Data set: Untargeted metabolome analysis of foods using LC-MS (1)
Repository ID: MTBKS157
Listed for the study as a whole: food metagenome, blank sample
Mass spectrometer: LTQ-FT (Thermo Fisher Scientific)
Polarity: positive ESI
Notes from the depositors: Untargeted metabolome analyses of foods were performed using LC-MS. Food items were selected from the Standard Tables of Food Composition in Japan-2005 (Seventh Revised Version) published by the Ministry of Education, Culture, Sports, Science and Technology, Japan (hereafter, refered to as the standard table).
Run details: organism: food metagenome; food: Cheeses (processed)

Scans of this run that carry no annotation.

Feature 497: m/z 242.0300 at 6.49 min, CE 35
```text
* 139.014; 3
* 186.226; 7
* 200.893; 100
* 221.009; 3
* 224.209; 10
* 225.247; 2
* 226.231; 4
```

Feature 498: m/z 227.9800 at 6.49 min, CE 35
```text
* 86.097; 2
* 186.876; 100
* 200.098; 2
* 206.996; 3
* 210.001; 7
* 210.967; 5
```

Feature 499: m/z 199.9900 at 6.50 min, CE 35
```text
* 136.098; 2
* 152.169; 3
* 154.095; 6
* 158.846; 100
* 176.863; 2
* 182.196; 6
```

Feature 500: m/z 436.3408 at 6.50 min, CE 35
```text
* 162.137; 2
* 278.899; 7
* 391.109; 100
* 418.875; 6
```

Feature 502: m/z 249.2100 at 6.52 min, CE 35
```text
* 114.905; 26
* 116.915; 8
* 133.116; 3
* 158.989; 6
* 172.859; 100
* 174.831; 13
* 202.979; 4
* 207.856; 5
* 220.888; 3
* 230.998; 10
```

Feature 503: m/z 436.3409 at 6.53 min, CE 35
```text
* 149.014; 4
* 192.218; 3
* 259.067; 2
* 391.051; 100
* 394.328; 12
```

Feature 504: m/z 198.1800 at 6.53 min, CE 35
```text
* 82.983; 85
* 85.951; 24
* 95.048; 30
* 96.931; 71
* 106.958; 40
* 111.014; 39
* 121.165; 46
* 122.952; 20
* 124.938; 67
* 128.171; 30
* 156.942; 100
* 170.061; 32
* 180.001; 45
* 181.173; 68
```

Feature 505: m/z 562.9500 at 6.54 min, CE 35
```text
* 300.392; 71
* 442.399; 100
```

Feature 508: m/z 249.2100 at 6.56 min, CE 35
```text
* 100.971; 3
* 114.849; 52
* 116.854; 12
* 132.888; 3
* 158.885; 8
* 172.958; 100
* 175.088; 9
* 191.180; 3
* 203.082; 6
* 204.960; 3
* 207.981; 3
* 220.763; 24
* 225.801; 6
* 230.883; 3
```

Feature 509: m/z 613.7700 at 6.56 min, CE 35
```text
* 375.122; 100
* 508.506; 54
* 578.667; 37
```

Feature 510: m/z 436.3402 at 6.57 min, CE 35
```text
* 260.643; 12
* 364.356; 8
* 391.163; 100
* 408.572; 12
```

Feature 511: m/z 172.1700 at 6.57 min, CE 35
```text
* 126.030; 4
* 130.910; 100
* 154.089; 19
* 160.040; 3
```

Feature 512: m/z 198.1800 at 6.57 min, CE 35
```text
* 81.040; 14
* 82.983; 73
* 94.981; 13
* 96.855; 32
* 106.970; 31
* 111.014; 32
* 120.980; 54
* 124.931; 17
* 127.902; 41
* 140.141; 18
* 156.827; 100
* 163.087; 11
* 170.060; 28
* 180.001; 25
```

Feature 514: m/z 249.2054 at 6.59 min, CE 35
```text
* 100.935; 5
* 116.848; 6
* 159.028; 6
* 172.918; 100
* 193.111; 3
* 203.058; 9
* 220.979; 4
* 226.801; 3
* 231.003; 19
* 232.131; 2
```

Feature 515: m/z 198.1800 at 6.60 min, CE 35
```text
* 68.911; 36
* 78.937; 50
* 83.038; 92
* 93.118; 55
* 95.051; 60
* 97.010; 99
* 100.111; 49
* 106.962; 58
* 121.076; 36
* 128.112; 73
* 153.008; 33
* 156.972; 67
* 180.102; 100
* 181.213; 66
```

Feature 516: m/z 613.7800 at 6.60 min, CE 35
```text
* 322.025; 16
* 572.142; 65
* 575.216; 31
* 578.756; 100
* 609.004; 69
```

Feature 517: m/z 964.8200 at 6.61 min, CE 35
```text
* 636.035; 11
* 758.209; 21
* 787.306; 100
* 915.540; 9
* 925.931; 48
* 928.765; 15
```

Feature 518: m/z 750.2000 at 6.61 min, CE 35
```text
* 385.987; 28
* 608.698; 20
* 678.911; 26
* 689.800; 71
* 721.825; 100
```

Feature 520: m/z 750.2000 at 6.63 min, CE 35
```text
* 491.187; 29
* 660.061; 43
* 685.934; 26
* 703.737; 18
* 706.365; 19
* 707.737; 21
* 729.768; 29
* 732.226; 100
```

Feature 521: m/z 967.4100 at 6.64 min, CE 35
```text
* 292.970; 23
* 525.978; 88
* 762.928; 100
* 848.437; 76
* 945.452; 32
```

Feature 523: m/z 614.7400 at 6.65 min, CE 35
```text
* 353.719; 10
* 463.089; 27
* 509.475; 55
* 557.374; 57
* 568.277; 100
* 573.099; 14
```

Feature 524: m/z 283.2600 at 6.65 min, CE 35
```text
* 88.862; 5
* 121.073; 6
* 123.101; 8
* 134.957; 4
* 149.062; 14
* 169.120; 3
* 213.216; 15
* 237.191; 8
* 241.898; 30
* 247.171; 25
* 254.825; 5
* 262.714; 4
* 263.799; 3
* 265.198; 100
```

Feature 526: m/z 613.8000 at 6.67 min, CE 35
```text
* 540.920; 100
* 541.714; 85
* 546.941; 11
* 554.973; 24
* 569.324; 21
* 578.119; 23
* 584.100; 84
```

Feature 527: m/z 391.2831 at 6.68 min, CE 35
```text
* 148.901; 100
* 149.940; 10
* 166.941; 40
* 167.817; 41
* 236.993; 9
* 259.819; 7
* 261.800; 52
* 279.075; 47
* 280.048; 68
* 301.230; 11
* 347.257; 22
* 364.799; 10
* 373.766; 9
* 374.799; 21
```

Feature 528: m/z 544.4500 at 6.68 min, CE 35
```text
* 271.167; 21
* 299.119; 100
* 334.803; 7
* 355.342; 27
* 383.339; 37
* 411.428; 29
* 438.442; 16
* 439.530; 38
* 466.544; 10
* 467.452; 15
* 498.084; 19
* 503.318; 16
```

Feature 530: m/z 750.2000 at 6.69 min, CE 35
```text
* 704.646; 100
```

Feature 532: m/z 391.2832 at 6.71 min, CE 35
```text
* 148.939; 68
* 149.985; 43
* 166.878; 40
* 167.954; 19
* 230.054; 5
* 261.750; 4
* 279.073; 21
* 279.946; 100
* 292.060; 10
* 303.108; 11
* 348.918; 10
* 351.058; 29
* 356.085; 22
```

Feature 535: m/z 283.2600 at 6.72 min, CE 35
```text
* 133.030; 9
* 134.940; 8
* 136.949; 4
* 149.191; 6
* 163.176; 4
* 171.197; 5
* 195.016; 5
* 198.990; 10
* 220.772; 4
* 226.873; 5
* 242.013; 34
* 247.139; 45
* 255.047; 5
* 265.197; 100
```

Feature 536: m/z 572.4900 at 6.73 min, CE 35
```text
* 299.248; 57
* 327.129; 36
* 355.271; 100
* 411.474; 22
* 455.821; 59
* 467.720; 66
* 495.732; 28
* 532.173; 16
* 551.498; 77
```

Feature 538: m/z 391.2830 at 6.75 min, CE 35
```text
* 141.024; 5
* 148.957; 100
* 149.996; 20
* 166.953; 50
* 168.148; 21
* 260.245; 24
* 260.883; 8
* 261.974; 31
* 266.096; 12
* 279.214; 99
* 280.059; 36
* 347.172; 20
* 351.022; 8
* 375.335; 10
```

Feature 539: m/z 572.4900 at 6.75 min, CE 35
```text
* 270.766; 4
* 299.235; 11
* 327.136; 44
* 383.422; 24
* 411.327; 15
* 426.010; 15
* 446.829; 13
* 467.567; 100
* 531.283; 10
* 550.073; 4
* 552.614; 10
* 553.707; 10
* 555.230; 8
* 556.655; 11
```

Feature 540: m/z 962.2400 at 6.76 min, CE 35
```text
* 285.042; 56
* 371.503; 100
* 707.093; 38
```

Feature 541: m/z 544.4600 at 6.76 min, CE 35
```text
* 271.076; 45
* 299.169; 19
* 327.381; 27
* 355.421; 12
* 383.429; 15
* 411.373; 58
* 439.512; 100
* 517.892; 29
* 526.504; 48
* 539.612; 6
```

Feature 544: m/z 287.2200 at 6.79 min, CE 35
```text
* 179.041; 29
* 199.052; 21
* 219.040; 14
* 222.970; 51
* 224.980; 65
* 227.134; 58
* 241.042; 43
* 242.848; 33
* 245.963; 100
* 259.282; 80
* 269.135; 94
* 270.317; 25
* 277.945; 80
* 285.027; 34
```

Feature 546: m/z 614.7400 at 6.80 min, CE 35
```text
* 198.763; 31
* 310.192; 11
* 341.414; 69
* 369.283; 21
* 397.338; 18
* 467.440; 13
* 477.824; 13
* 479.712; 9
* 538.146; 100
* 569.447; 24
```

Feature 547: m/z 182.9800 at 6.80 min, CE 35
```text
* 141.852; 100
* 165.012; 2
```

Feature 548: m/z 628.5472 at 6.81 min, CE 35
```text
* 208.121; 40
* 383.687; 36
* 411.434; 100
* 467.791; 95
```

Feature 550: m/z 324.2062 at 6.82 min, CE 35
```text
* 212.168; 3
* 268.219; 100
```

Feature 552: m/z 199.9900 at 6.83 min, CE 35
```text
* 98.103; 4
* 122.133; 3
* 153.984; 7
* 158.900; 100
* 164.052; 3
* 182.051; 22
* 183.107; 3
```

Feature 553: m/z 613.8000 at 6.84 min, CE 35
```text
* 198.898; 100
* 256.885; 17
* 305.247; 71
* 452.219; 9
* 533.374; 42
* 565.558; 11
* 566.196; 15
* 587.794; 45
* 590.200; 23
* 595.795; 92
* 597.437; 27
```

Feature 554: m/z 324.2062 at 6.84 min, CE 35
```text
* 268.178; 16
* 269.179; 100
* 307.094; 2
```

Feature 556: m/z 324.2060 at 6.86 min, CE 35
```text
* 212.136; 3
* 268.228; 100
* 308.415; 2
```

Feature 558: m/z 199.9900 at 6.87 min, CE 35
```text
* 85.895; 2
* 154.023; 2
* 158.883; 100
* 171.893; 3
* 182.097; 7
```

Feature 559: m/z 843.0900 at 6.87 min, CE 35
```text
* 544.992; 25
* 795.182; 47
* 824.645; 100
```

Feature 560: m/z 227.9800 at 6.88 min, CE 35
```text
* 186.946; 100
* 191.097; 2
* 209.141; 4
* 209.990; 4
* 211.170; 6
```

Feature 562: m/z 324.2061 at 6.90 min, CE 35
```text
* 212.092; 2
* 268.233; 100
```

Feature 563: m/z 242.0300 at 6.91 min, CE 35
```text
* 171.081; 2
* 194.832; 4
* 200.898; 100
* 214.182; 3
* 224.276; 4
```

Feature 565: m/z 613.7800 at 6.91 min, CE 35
```text
* 435.218; 32
* 539.664; 100
```

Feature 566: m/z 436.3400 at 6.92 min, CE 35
```text
* 260.736; 4
* 387.872; 4
* 390.978; 100
* 394.982; 5
* 418.339; 2
* 419.256; 2
```

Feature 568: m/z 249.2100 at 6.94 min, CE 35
```text
* 100.947; 3
* 116.839; 11
* 158.926; 5
* 172.985; 100
* 174.877; 24
* 175.900; 2
* 202.862; 7
* 220.916; 4
* 231.069; 7
```

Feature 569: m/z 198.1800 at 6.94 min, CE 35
```text
* 80.921; 29
* 82.935; 74
* 92.945; 50
* 96.857; 75
* 107.100; 41
* 108.872; 27
* 114.031; 28
* 120.979; 54
* 127.906; 76
* 139.080; 36
* 152.071; 29
* 156.910; 100
* 180.042; 65
* 181.151; 28
```

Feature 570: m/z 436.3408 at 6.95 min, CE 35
```text
* 279.289; 2
* 390.390; 14
* 391.153; 100
* 412.927; 3
* 417.918; 2
```

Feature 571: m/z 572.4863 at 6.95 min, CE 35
```text
* 272.115; 44
* 299.318; 66
* 327.323; 17
* 445.989; 31
* 467.306; 100
* 495.385; 18
* 533.852; 27
* 553.188; 40
```

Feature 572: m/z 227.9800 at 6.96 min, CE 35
```text
* 186.840; 100
* 200.218; 2
* 209.113; 5
* 210.241; 8
```

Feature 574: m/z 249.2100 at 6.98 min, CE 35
```text
* 117.001; 7
* 132.892; 5
* 158.866; 12
* 173.050; 100
* 174.866; 11
* 193.145; 6
* 203.227; 6
* 208.009; 2
* 221.038; 6
* 230.955; 23
* 240.758; 3
```

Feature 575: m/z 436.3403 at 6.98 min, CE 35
```text
* 212.204; 4
* 279.199; 5
* 390.439; 9
* 391.132; 100
* 400.964; 4
* 419.088; 11
* 429.912; 3
```

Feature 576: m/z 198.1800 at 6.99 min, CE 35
```text
* 81.115; 25
* 82.975; 88
* 93.112; 54
* 94.972; 73
* 97.087; 100
* 107.096; 79
* 113.855; 31
* 121.071; 78
* 124.943; 47
* 128.091; 68
* 134.953; 22
* 139.037; 32
* 180.024; 87
* 181.127; 51
```

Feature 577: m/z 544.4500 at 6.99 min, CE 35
```text
* 271.095; 22
* 299.331; 24
* 399.173; 9
* 439.280; 100
* 455.784; 10
* 456.738; 10
* 467.283; 15
* 471.716; 10
* 491.306; 9
* 497.222; 10
* 498.729; 14
* 502.452; 49
* 505.305; 43
* 514.767; 13
```

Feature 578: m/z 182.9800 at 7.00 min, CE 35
```text
* 141.814; 100
```

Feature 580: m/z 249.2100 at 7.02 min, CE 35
```text
* 114.875; 26
* 116.857; 12
* 134.871; 2
* 158.962; 9
* 172.976; 100
* 174.918; 9
* 193.146; 2
* 203.042; 2
* 207.841; 2
* 221.043; 4
* 230.962; 12
```
